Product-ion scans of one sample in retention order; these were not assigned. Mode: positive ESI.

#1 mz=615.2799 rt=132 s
70.007 <6>
129.061 <17>
150.019 <7>
209.065 <14>
240.111 <20>
247.088 <100>
248.092 <8>
249.086 <6>
351.154 <13>
358.129 <5>
369.167 <15>
370.168 <6>
466.216 <5>
615.281 <23>

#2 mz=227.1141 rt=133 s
67.990 <12>
86.007 <72>
86.044 <18>
110.025 <6>
114.009 <29>
114.047 <23>
136.072 <37>
143.043 <22>
153.098 <11>
162.982 <6>
170.036 <51>
181.065 <8>
199.116 <18>
227.114 <100>

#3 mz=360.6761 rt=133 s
84.026 <20>
86.043 <18>
110.025 <100>
116.026 <67>
129.061 <81>
156.040 <17>
166.029 <17>
176.086 <22>
181.030 <17>
226.093 <21>
251.127 <15>
289.139 <17>
337.134 <16>
355.152 <14>

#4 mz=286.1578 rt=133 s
70.008 <28>
84.029 <5>
86.044 <69>
87.046 <6>
110.024 <17>
116.026 <100>
117.030 <6>
118.029 <3>
129.061 <8>
143.079 <99>
144.083 <7>
152.029 <3>
164.980 <3>
227.117 <5>

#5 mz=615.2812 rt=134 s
127.045 <14>
129.060 <18>
150.022 <9>
222.094 <11>
240.113 <23>
247.088 <100>
248.092 <12>
268.110 <11>
286.123 <12>
337.173 <9>
351.153 <15>
369.165 <40>
456.225 <11>
615.281 <21>

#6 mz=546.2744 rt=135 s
86.044 <53>
141.026 <14>
148.023 <26>
159.041 <59>
185.134 <26>
187.040 <100>
188.043 <12>
213.133 <24>
247.106 <58>
272.140 <21>
300.139 <66>
301.142 <15>
373.160 <13>
399.210 <13>

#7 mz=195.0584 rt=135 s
72.881 <8>
83.007 <8>
90.896 <10>
98.926 <5>
100.895 <7>
110.024 <15>
111.938 <7>
122.999 <14>
132.917 <59>
138.026 <100>
139.029 <12>
142.915 <22>
150.932 <61>
195.059 <41>

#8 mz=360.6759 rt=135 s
110.024 <100>
116.026 <53>
129.060 <73>
163.040 <14>
166.026 <18>
176.085 <16>
181.027 <14>
223.132 <18>
251.129 <14>
253.108 <17>
289.144 <15>
292.972 <14>
337.134 <16>
355.150 <14>

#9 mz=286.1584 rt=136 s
70.007 <19>
72.023 <9>
84.028 <5>
86.043 <87>
110.024 <9>
116.026 <86>
117.030 <4>
129.061 <9>
143.079 <100>
144.087 <9>
171.080 <3>
201.012 <3>
211.092 <4>
228.919 <3>

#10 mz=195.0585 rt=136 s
70.901 <7>
72.880 <6>
83.007 <7>
90.897 <15>
108.993 <5>
110.025 <24>
123.000 <17>
132.917 <25>
138.026 <100>
139.031 <5>
142.913 <9>
148.935 <4>
150.932 <39>
195.058 <32>

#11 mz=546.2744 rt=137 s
70.007 <14>
86.044 <62>
102.007 <15>
141.027 <12>
148.022 <28>
159.041 <44>
185.133 <27>
187.040 <100>
197.097 <12>
213.134 <15>
245.089 <11>
247.106 <60>
272.143 <15>
300.139 <70>

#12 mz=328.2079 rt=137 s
69.011 <5>
70.008 <10>
72.023 <6>
86.044 <100>
104.986 <11>
110.026 <5>
116.026 <73>
149.022 <17>
185.133 <38>
186.134 <6>
192.935 <9>
210.944 <16>
215.111 <12>
251.950 <6>

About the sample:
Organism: Bacteroides vulgatus
Mass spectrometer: impact HD
Run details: medium: diluted BHI; treatment: chemical mixture; strain: ATCC 8482; setting: anaerobic; extract: 50% methanol-water; time: 48 h
Project: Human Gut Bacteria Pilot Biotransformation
